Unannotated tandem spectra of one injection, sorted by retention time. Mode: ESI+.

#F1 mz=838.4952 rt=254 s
strong, 33-100%: [838.496]

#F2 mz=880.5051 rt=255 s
strong, 33-100%: [880.506]
weak, 0-8%: [831.359]

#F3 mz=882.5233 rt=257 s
strong, 33-100%: [882.521]
weak, 0-8%: [622.038, 623.030, 880.507]

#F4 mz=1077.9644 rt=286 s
strong, 33-100%: [116.071, 229.153, 1077.964]
medium, 8-33%: [86.098, 120.080, 136.075, 187.142, 237.124, 1049.194, 1049.450, 1049.698]
weak, 0-8%: [70.068, 117.074, 143.116, 197.126, 215.139, 230.153, 1049.949]

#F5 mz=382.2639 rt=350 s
strong, 33-100%: [171.062, 382.264]
medium, 8-33%: [119.049, 173.078, 213.034]
weak, 0-8%: [214.036]

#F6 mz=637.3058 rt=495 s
strong, 33-100%: [393.085, 581.243, 582.246, 637.306]
medium, 8-33%: [337.024, 525.180, 526.185]
weak, 0-8%: [147.116, 239.044, 295.111, 338.027, 394.089, 469.119, 527.185, 583.250]

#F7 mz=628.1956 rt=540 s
strong, 33-100%: [223.063, 285.009, 299.061, 355.069, 356.072]
medium, 8-33%: [224.064, 225.044, 266.999, 281.051, 286.010, 300.062, 357.069, 359.028, 371.102, 429.091]
weak, 0-8%: [167.056, 301.059, 372.103]

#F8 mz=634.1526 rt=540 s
strong, 33-100%: [634.149]
medium, 8-33%: [167.054, 223.063, 224.067, 226.056, 281.052, 282.050, 286.010, 299.060, 300.064, 301.060, 302.057, 355.072, 356.075, 357.068, 358.070, 361.025]
weak, 0-8%: [268.998]

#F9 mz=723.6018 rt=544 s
strong, 33-100%: [723.602]

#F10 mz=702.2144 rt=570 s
strong, 33-100%: [223.062, 285.010, 299.063, 355.069, 356.070, 359.028]
medium, 8-33%: [167.054, 225.044, 281.050, 297.083, 300.061, 341.022, 357.070, 360.029, 371.104, 373.102, 429.089, 430.089]

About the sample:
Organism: Solanum tuberosum
Acquired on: maXis
Preparation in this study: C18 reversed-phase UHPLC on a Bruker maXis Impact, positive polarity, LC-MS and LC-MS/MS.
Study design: Metabolite profiling of potato samples, probably covering several varieties or preparations with three replicates each. The runs include blanks and standard mixes.
Method: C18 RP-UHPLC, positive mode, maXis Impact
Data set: Food potato 2018
Tags: Food, potato
Accession: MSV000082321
